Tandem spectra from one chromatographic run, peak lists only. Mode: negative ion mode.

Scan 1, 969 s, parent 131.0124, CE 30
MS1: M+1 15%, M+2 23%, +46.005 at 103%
# Ion m/z | I (%)
131.0123 | 100
88.9286 | 51
55.0206 | 56

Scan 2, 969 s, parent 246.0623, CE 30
# Ion m/z | I (%)
246.0632 | 100
226.9918 | 5
224.9972 | 5
219.0300 | 9
218.0304 | 17
217.0365 | 14
206.9875 | 7
204.9881 | 9
201.0213 | 24
200.0248 | 7
180.9876 | 12
176.9971 | 7
173.0268 | 23
172.0296 | 5
130.9910 | 6
115.0190 | 6
101.0209 | 6
87.0052 | 6

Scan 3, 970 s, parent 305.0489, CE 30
# Ion m/z | I (%)
288.0336 | 43
287.0390 | 52
286.0408 | 13
264.9897 | 8
262.0381 | 16
261.0432 | 12
244.9830 | 5
244.0257 | 8
243.0308 | 7
234.1846 | 17
220.9830 | 6
175.0193 | 44
174.0242 | 100
173.0271 | 35
145.0284 | 10
131.0121 | 16
130.0165 | 17
129.0199 | 5

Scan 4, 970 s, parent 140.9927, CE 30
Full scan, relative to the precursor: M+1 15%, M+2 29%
# Ion m/z | I (%)
133.5096 | 52
97.7162 | 59
90.6392 | 54
81.2550 | 53
71.4628 | 100
69.2849 | 50
58.9729 | 54
58.7160 | 54

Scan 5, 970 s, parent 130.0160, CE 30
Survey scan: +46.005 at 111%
# Ion m/z | I (%)
116.0853 | 100
96.1136 | 85
72.1979 | 82
57.1315 | 87

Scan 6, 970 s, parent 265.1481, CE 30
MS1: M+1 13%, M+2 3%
# Ion m/z | I (%)
265.1479 | 100
247.0252 | 1
221.0298 | 1
219.0270 | 3
175.0193 | 1
133.0163 | 2
131.0119 | 2
112.9839 | 1
102.9997 | 1
96.9584 | 17

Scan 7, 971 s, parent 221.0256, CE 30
# Ion m/z | I (%)
191.0141 | 8
185.8743 | 10
176.0184 | 8
175.0189 | 100
174.0237 | 31
154.9915 | 8
145.0283 | 12
131.0122 | 23
130.0167 | 5
103.9190 | 6
89.0041 | 20

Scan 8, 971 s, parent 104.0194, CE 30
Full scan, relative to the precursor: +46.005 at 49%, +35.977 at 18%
# Ion m/z | I (%)
95.7536 | 100
72.9591 | 92
51.9438 | 85

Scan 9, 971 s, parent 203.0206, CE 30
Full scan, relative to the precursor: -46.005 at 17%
# Ion m/z | I (%)
158.0108 | 100
157.0152 | 36
130.0166 | 17
129.0199 | 8

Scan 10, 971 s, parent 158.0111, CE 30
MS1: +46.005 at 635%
# Ion m/z | I (%)
158.0108 | 25
131.0123 | 89
130.0153 | 100
129.0200 | 11
114.9872 | 8
102.9869 | 6

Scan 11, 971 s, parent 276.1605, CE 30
# Ion m/z | I (%)
276.1595 | 72
258.0414 | 8
244.0255 | 4
233.0427 | 17
232.0472 | 25
231.0515 | 5
192.9899 | 5
145.0284 | 47
144.0314 | 32
131.0123 | 100
130.0166 | 67
129.0201 | 6

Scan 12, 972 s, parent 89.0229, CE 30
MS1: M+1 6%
# Ion m/z | I (%)
89.0235 | 100
77.7080 | 12
71.4921 | 18
63.1884 | 10
53.1544 | 11

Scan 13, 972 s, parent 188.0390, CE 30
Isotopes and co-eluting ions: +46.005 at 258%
# Ion m/z | I (%)
169.0075 | 14
158.9875 | 10
144.9424 | 36
125.0959 | 13
124.8891 | 10
115.9194 | 13
100.9520 | 100
99.9243 | 17
58.9931 | 12
57.9968 | 31

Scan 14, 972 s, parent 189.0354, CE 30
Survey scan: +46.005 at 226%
# Ion m/z | I (%)
169.0075 | 12
148.8238 | 9
145.9406 | 26
144.9426 | 50
143.8643 | 10
128.0056 | 8
125.0004 | 11
104.0196 | 12
103.1407 | 9
101.9508 | 53
100.9521 | 100
85.9284 | 12
70.8780 | 8
58.9932 | 71
57.9968 | 40

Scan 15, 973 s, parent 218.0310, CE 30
# Ion m/z | I (%)
218.0311 | 100
201.0159 | 1
200.0192 | 2
173.0224 | 13
172.0275 | 13
171.0303 | 1
145.0285 | 4
144.0312 | 4
130.0153 | 1
87.0050 | 6
86.0083 | 3

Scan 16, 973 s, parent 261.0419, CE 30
# Ion m/z | I (%)
261.0432 | 9
244.0289 | 9
243.0306 | 10
218.0308 | 24
217.0357 | 16
131.0123 | 64
130.0166 | 100
129.0198 | 26

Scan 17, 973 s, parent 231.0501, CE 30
# Ion m/z | I (%)
231.0515 | 100
218.9255 | 1
213.0402 | 1
210.9993 | 3
190.9940 | 1
187.8708 | 2
147.0049 | 1
144.9225 | 2
143.9511 | 2
116.9274 | 2
115.9194 | 3
102.0036 | 1
101.0209 | 2
100.0248 | 3
99.9243 | 4
87.0050 | 6
86.0084 | 6
71.9784 | 1

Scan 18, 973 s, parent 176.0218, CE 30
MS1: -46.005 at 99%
# Ion m/z | I (%)
176.0229 | 13
160.9758 | 6
154.9915 | 5
147.9631 | 6
146.9608 | 100
131.0137 | 13
130.0167 | 11
118.9648 | 13
113.0010 | 25
92.9947 | 26
71.9408 | 7

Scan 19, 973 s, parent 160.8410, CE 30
# Ion m/z | I (%)
160.8403 | 100
146.9593 | 4
140.9946 | 3
132.9800 | 13
131.9835 | 5
120.9890 | 2
116.9274 | 8
105.0158 | 5
104.0196 | 2
99.0434 | 4
87.0052 | 3
59.0120 | 3
57.0333 | 3

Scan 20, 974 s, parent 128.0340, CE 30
# Ion m/z | I (%)
128.0344 | 100
94.1503 | 28
80.7585 | 23
72.9603 | 28
53.1515 | 23

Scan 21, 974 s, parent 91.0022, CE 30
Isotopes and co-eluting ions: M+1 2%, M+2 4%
# Ion m/z | I (%)
70.9578 | 100
69.0470 | 39
63.0044 | 50
56.0514 | 39

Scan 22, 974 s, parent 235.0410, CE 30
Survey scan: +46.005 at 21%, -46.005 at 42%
# Ion m/z | I (%)
235.0431 | 23
218.0310 | 58
217.0328 | 46
214.9954 | 19
194.9888 | 8
189.0361 | 77
188.0389 | 30
175.0193 | 9
174.0243 | 15
170.9879 | 11
159.0084 | 17
145.0285 | 8
131.0123 | 10
105.0158 | 10
103.9190 | 9
102.9996 | 100
102.0037 | 22
89.0034 | 14

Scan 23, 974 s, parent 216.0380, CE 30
# Ion m/z | I (%)
216.0385 | 100
199.0218 | 5
197.0032 | 2
176.9971 | 2
171.0302 | 22
170.0333 | 2
152.9959 | 2
143.0353 | 7
133.0091 | 2
131.0123 | 1
87.0052 | 4
86.0085 | 12
85.0125 | 2
56.9990 | 1

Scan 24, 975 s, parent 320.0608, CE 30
# Ion m/z | I (%)
303.0438 | 31
302.0503 | 91
301.0516 | 44
289.0334 | 19
288.0339 | 26
287.0396 | 17
278.9842 | 16
276.0550 | 26
258.0454 | 16
214.9943 | 15
189.0362 | 61
188.0390 | 63
175.0193 | 100
174.0242 | 95
173.0270 | 21
144.0314 | 18
131.0125 | 46
130.0167 | 29

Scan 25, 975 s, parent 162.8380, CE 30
# Ion m/z | I (%)
162.8380 | 100
145.0268 | 2
144.0314 | 5
142.9910 | 11
131.0124 | 9
130.0167 | 3
118.9918 | 26
92.9938 | 4
89.0034 | 6
62.9154 | 2
61.0087 | 2

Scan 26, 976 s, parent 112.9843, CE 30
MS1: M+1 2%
# Ion m/z | I (%)
112.9837 | 5
68.9943 | 100

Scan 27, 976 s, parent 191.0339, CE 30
# Ion m/z | I (%)
146.9372 | 36
130.0166 | 4
103.9190 | 5
102.9472 | 100
87.9238 | 5
58.9932 | 9

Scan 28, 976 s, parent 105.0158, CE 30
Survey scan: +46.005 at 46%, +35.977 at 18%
# Ion m/z | I (%)
91.8503 | 28
77.2191 | 24
72.5653 | 27
70.3797 | 100
68.2240 | 25
65.8992 | 25
60.4967 | 23

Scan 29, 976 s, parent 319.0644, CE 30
# Ion m/z | I (%)
302.0504 | 85
301.0523 | 69
300.0587 | 18
288.0339 | 23
287.0395 | 37
278.9842 | 25
276.0550 | 20
244.0257 | 22
214.9942 | 35
189.0364 | 22
188.0395 | 62
187.0431 | 26
175.0188 | 50
174.0242 | 100
173.0273 | 40
131.0123 | 24
130.0167 | 27
129.0199 | 19

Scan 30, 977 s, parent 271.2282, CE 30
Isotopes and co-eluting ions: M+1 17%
# Ion m/z | I (%)
271.2295 | 100
242.2207 | 1
231.0050 | 2
210.9993 | 4
207.0072 | 1
204.9909 | 2
186.9994 | 3
149.1394 | 1
142.9927 | 1
69.0291 | 1
59.0125 | 1

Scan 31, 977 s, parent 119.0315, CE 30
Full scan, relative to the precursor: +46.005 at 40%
# Ion m/z | I (%)
98.2267 | 92
93.6600 | 78
75.8738 | 77
72.1287 | 87
51.8558 | 100

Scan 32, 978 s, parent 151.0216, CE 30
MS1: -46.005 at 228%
# Ion m/z | I (%)
151.0193 | 6
131.0121 | 35
130.0167 | 15
122.9501 | 4
105.0157 | 100
104.0196 | 15

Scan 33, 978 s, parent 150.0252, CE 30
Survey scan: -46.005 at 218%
# Ion m/z | I (%)
131.0119 | 51
130.0167 | 31
128.1156 | 5
105.0157 | 100
104.0196 | 59
92.9275 | 6

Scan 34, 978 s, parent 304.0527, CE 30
# Ion m/z | I (%)
287.0393 | 70
286.0419 | 55
264.9883 | 11
261.0402 | 20
260.0464 | 11
258.0415 | 12
243.0308 | 18
234.1844 | 15
175.0193 | 18
174.0242 | 99
173.0274 | 100
172.0297 | 20
159.0426 | 10
145.0285 | 31
144.0314 | 18
131.0123 | 13
130.0152 | 30
129.0199 | 9

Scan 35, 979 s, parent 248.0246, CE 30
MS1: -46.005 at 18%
# Ion m/z | I (%)
228.9901 | 9
221.0254 | 11
220.0296 | 22
219.0262 | 24
218.0312 | 31
217.0320 | 11
203.0146 | 63
202.0197 | 100
201.0217 | 18
184.0014 | 11
176.9971 | 6
175.0192 | 50
174.0222 | 76
173.0274 | 16
131.0123 | 6
130.0167 | 6
102.9996 | 13
102.0036 | 9

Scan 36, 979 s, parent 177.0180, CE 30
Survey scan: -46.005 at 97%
# Ion m/z | I (%)
177.0180 | 43
147.0083 | 11
141.8673 | 15
133.0062 | 11
132.0123 | 79
131.0139 | 65
130.0153 | 17
113.0008 | 100
102.0789 | 8
92.9948 | 93
87.0052 | 13

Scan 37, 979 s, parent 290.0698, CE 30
# Ion m/z | I (%)
290.0709 | 6
270.9797 | 6
258.0415 | 8
247.0583 | 11
246.0629 | 24
245.0667 | 8
244.0293 | 8
228.9868 | 7
207.0044 | 9
186.9972 | 20
159.0445 | 8
158.0467 | 10
145.0284 | 100
144.0315 | 82
143.0348 | 7
131.0123 | 72
130.0167 | 52
129.0199 | 6

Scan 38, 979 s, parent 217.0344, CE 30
# Ion m/z | I (%)
217.0329 | 100
200.0198 | 4
199.0223 | 2
197.0032 | 1
172.0273 | 21
171.0303 | 7
144.0314 | 6
143.0349 | 2
87.0052 | 6
86.0085 | 5
85.0125 | 1

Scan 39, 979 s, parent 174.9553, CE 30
# Ion m/z | I (%)
174.9558 | 12
160.9751 | 11
154.9917 | 8
146.9608 | 100
118.9646 | 11

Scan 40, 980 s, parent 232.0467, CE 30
# Ion m/z | I (%)
232.0474 | 100
214.0376 | 1
201.0186 | 1
200.0194 | 1
187.8708 | 1
187.0431 | 2
186.9315 | 1
144.9225 | 1
143.9511 | 1
116.9274 | 1
115.9194 | 2
102.9997 | 1
102.0034 | 2
101.0210 | 3
100.0248 | 1
99.9242 | 2
87.0050 | 5
86.0085 | 2

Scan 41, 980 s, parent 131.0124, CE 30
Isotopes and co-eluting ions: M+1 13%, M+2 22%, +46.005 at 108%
# Ion m/z | I (%)
131.0123 | 100
109.0924 | 81
100.3482 | 92
71.5064 | 92
68.6849 | 86
65.9311 | 93

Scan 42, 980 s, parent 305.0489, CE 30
# Ion m/z | I (%)
288.0337 | 42
287.0392 | 50
286.0416 | 10
264.9883 | 7
262.0388 | 14
261.0440 | 12
244.9830 | 6
244.0293 | 9
243.0296 | 9
234.1852 | 12
220.9830 | 6
175.0192 | 46
174.0243 | 100
173.0271 | 38
155.1435 | 6
145.0285 | 13
131.0126 | 11
130.0163 | 14

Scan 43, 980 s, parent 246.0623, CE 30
# Ion m/z | I (%)
246.0631 | 100
226.9918 | 7
224.9972 | 4
219.0300 | 8
218.0309 | 16
217.0327 | 11
206.9875 | 4
204.9890 | 12
201.0218 | 26
200.0248 | 5
180.9876 | 9
176.9971 | 6
173.0274 | 20
172.0296 | 5
130.9910 | 3
101.0209 | 7
100.0248 | 4
87.0052 | 4

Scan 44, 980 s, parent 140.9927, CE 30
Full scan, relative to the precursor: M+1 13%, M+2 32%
# Ion m/z | I (%)
121.9298 | 80
118.2359 | 73
108.3676 | 64
86.7755 | 69
84.6878 | 78
72.3301 | 100

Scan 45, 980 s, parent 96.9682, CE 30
# Ion m/z | I (%)
78.9574 | 100

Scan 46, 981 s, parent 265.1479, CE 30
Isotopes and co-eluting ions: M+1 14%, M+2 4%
# Ion m/z | I (%)
265.1479 | 100
247.0215 | 5
244.9830 | 5
235.0229 | 2
233.0431 | 3
224.9972 | 2
221.0303 | 6
219.0266 | 22
218.0311 | 5
216.9905 | 3
178.9927 | 2
175.0193 | 5
133.0163 | 11
131.0123 | 13
112.9839 | 6
102.9999 | 6
96.9583 | 16
68.9943 | 4

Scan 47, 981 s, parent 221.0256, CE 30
# Ion m/z | I (%)
203.0149 | 5
191.0141 | 7
185.8731 | 8
176.0174 | 9
175.0191 | 100
174.0237 | 32
154.9915 | 4
145.0283 | 15
144.0314 | 4
131.0125 | 16
103.9190 | 4
89.0035 | 21

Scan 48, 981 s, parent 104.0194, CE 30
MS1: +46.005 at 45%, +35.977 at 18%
# Ion m/z | I (%)
98.6528 | 77
85.5811 | 90
76.0075 | 86
61.4130 | 100
59.3012 | 74

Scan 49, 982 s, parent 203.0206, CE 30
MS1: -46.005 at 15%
# Ion m/z | I (%)
158.0108 | 100
157.0152 | 35
130.0166 | 20
129.0198 | 8

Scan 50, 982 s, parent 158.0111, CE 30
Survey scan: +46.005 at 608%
# Ion m/z | I (%)
158.0106 | 25
131.0122 | 100
130.0166 | 96
129.0200 | 9
114.9875 | 10
102.9879 | 7

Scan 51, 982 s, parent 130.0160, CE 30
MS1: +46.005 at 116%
# Ion m/z | I (%)
108.5862 | 83
102.1993 | 81
80.0418 | 77
66.1210 | 100
61.4486 | 78

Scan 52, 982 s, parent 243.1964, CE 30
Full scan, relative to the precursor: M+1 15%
# Ion m/z | I (%)
243.1971 | 20
225.1472 | 9
223.0002 | 4
181.1587 | 5
174.9557 | 8
146.9593 | 5
59.0125 | 100

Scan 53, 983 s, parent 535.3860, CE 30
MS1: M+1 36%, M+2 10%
# Ion m/z | I (%)
489.3797 | 100
431.0382 | 18
174.7977 | 18
137.8240 | 14
114.9313 | 14

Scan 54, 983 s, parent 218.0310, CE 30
# Ion m/z | I (%)
218.0311 | 100
201.0159 | 2
200.0197 | 3
173.0224 | 16
172.0274 | 14
171.0304 | 2
145.0284 | 5
144.0314 | 5
87.0052 | 7
86.0086 | 3

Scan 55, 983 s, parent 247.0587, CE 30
# Ion m/z | I (%)
247.0583 | 100
226.9920 | 12
220.0287 | 14
219.0286 | 19
218.0307 | 27
217.0331 | 16
202.0171 | 89
201.0217 | 50
184.0017 | 8
176.9971 | 9
174.0241 | 72
173.0271 | 39
130.9910 | 7
130.0153 | 7
115.0190 | 7
102.9997 | 9
102.0036 | 12
101.0209 | 10

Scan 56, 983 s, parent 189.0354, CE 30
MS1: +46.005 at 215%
# Ion m/z | I (%)
169.0054 | 15
145.9406 | 23
144.9427 | 38
144.0314 | 10
125.0004 | 8
104.0196 | 10
101.9507 | 49
100.9517 | 100
58.9932 | 70
57.9968 | 28

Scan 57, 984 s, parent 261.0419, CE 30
# Ion m/z | I (%)
261.0436 | 10
244.0291 | 9
243.0309 | 11
218.0310 | 25
217.0329 | 17
131.0123 | 61
130.0166 | 100
129.0198 | 28

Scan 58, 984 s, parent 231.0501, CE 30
# Ion m/z | I (%)
231.0515 | 100
214.0347 | 2
213.0402 | 1
210.9818 | 3
200.0194 | 1
199.0224 | 1
190.9915 | 2
187.8708 | 2
182.9879 | 1
144.9225 | 2
130.9910 | 1
116.9274 | 1
115.9194 | 4
102.0036 | 1
101.0209 | 2
99.9247 | 5
87.0051 | 5
86.0084 | 6

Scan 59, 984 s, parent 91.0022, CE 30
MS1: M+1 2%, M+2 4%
# Ion m/z | I (%)
71.9761 | 100
70.4240 | 65
56.6811 | 68
56.2305 | 71

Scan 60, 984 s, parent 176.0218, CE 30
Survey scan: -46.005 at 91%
# Ion m/z | I (%)
176.0207 | 13
160.9758 | 12
147.9631 | 7
146.9593 | 100
130.9952 | 11
130.0167 | 12
118.9648 | 11
113.0008 | 35
111.0053 | 5
104.9495 | 5
92.9946 | 28
90.1184 | 4
71.9379 | 4

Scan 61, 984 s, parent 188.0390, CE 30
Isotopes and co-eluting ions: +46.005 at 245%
# Ion m/z | I (%)
169.0054 | 15
166.9917 | 16
144.9424 | 40
143.0705 | 11
100.9528 | 100
99.9243 | 15
80.9585 | 13
58.9931 | 27
57.9968 | 24

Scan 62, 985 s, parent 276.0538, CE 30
# Ion m/z | I (%)
276.0547 | 9
258.0417 | 7
233.0428 | 16
232.0473 | 30
231.0516 | 8
192.9897 | 4
145.0284 | 48
144.0314 | 35
131.0123 | 100
130.0167 | 76
129.0199 | 7

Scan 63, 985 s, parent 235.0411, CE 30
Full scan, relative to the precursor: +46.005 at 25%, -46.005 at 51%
# Ion m/z | I (%)
235.0440 | 23
218.0316 | 56
217.0331 | 45
216.0386 | 7
214.9946 | 20
194.9863 | 9
189.0363 | 67
188.0396 | 35
175.0193 | 7
174.0243 | 11
170.9879 | 7
159.0084 | 12
151.0158 | 6
145.0285 | 7
131.0123 | 10
102.9998 | 100
102.0035 | 17
89.0034 | 16

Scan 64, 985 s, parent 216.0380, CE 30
# Ion m/z | I (%)
216.0385 | 100
199.0224 | 4
198.0274 | 2
197.0032 | 2
194.9862 | 1
171.0304 | 20
170.0333 | 2
166.9917 | 1
152.9959 | 2
143.0351 | 6
133.0091 | 1
130.0167 | 2
87.0052 | 6
86.0084 | 10
85.0125 | 3

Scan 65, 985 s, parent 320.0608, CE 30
# Ion m/z | I (%)
303.0481 | 33
302.0499 | 85
301.0521 | 28
289.0334 | 13
288.0320 | 35
277.0496 | 13
276.0550 | 20
258.0415 | 20
244.0293 | 14
214.9943 | 19
189.0358 | 50
188.0390 | 62
175.0192 | 92
174.0242 | 100
173.0270 | 19
145.0285 | 16
131.0123 | 41
130.0167 | 16

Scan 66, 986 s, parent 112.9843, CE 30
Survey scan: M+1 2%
# Ion m/z | I (%)
112.9837 | 5
68.9943 | 100

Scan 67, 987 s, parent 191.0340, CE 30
# Ion m/z | I (%)
146.9373 | 33
130.0165 | 6
103.9190 | 5
102.9472 | 100
87.9239 | 5
58.9931 | 8

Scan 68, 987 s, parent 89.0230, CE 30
# Ion m/z | I (%)
89.0233 | 100
79.6500 | 10
78.7621 | 11
71.1163 | 13
61.1944 | 14
55.2781 | 10
52.7553 | 9

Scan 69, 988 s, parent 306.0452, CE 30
# Ion m/z | I (%)
289.0328 | 24
288.0341 | 76
287.0389 | 23
266.9880 | 7
263.0353 | 8
262.0385 | 18
261.0403 | 8
245.0231 | 7
244.0249 | 11
243.0308 | 5
234.1855 | 12
175.0194 | 100
174.0244 | 93
173.0269 | 13
145.0285 | 6
134.0364 | 5
131.0123 | 26
130.0154 | 14

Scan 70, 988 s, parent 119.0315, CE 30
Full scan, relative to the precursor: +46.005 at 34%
# Ion m/z | I (%)
114.2160 | 100
109.0200 | 96
72.6228 | 100
56.4013 | 91
50.2743 | 87
50.0421 | 88

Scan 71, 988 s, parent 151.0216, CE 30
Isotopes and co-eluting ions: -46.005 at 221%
# Ion m/z | I (%)
151.0193 | 4
131.0125 | 35
130.0153 | 10
105.0160 | 100
104.0196 | 11

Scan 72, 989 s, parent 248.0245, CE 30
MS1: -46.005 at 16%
# Ion m/z | I (%)
228.9901 | 9
221.0264 | 11
220.0300 | 15
219.0265 | 21
218.0311 | 24
217.0331 | 12
203.0148 | 71
202.0197 | 100
201.0220 | 20
184.0017 | 11
176.9971 | 6
175.0195 | 61
174.0243 | 84
173.0268 | 17
131.0123 | 7
130.0167 | 6
102.9999 | 16
102.0036 | 7

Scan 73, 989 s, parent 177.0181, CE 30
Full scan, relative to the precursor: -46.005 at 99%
# Ion m/z | I (%)
177.0189 | 43
174.8635 | 8
132.0121 | 76
131.0133 | 54
130.0153 | 12
113.0008 | 100
102.0036 | 10
92.9946 | 90
72.9591 | 8
62.9874 | 9

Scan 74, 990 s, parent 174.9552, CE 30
# Ion m/z | I (%)
174.9552 | 10
160.9754 | 10
154.9914 | 9
146.9608 | 100
118.9648 | 9

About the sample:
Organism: Homo sapiens
Instrument: Agilent 6545 QTOF
Study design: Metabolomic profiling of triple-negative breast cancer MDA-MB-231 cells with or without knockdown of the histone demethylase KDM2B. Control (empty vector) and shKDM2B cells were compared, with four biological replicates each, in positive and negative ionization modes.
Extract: 80% methanol
Strain: MDA-MB-231
Genotype: KDM2B knockdown (shKDM2B)
Material: breast cancer cells
Run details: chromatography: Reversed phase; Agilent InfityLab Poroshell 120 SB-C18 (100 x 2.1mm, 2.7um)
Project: Transcriptional regulation of amino acid metabolism by KDM2B
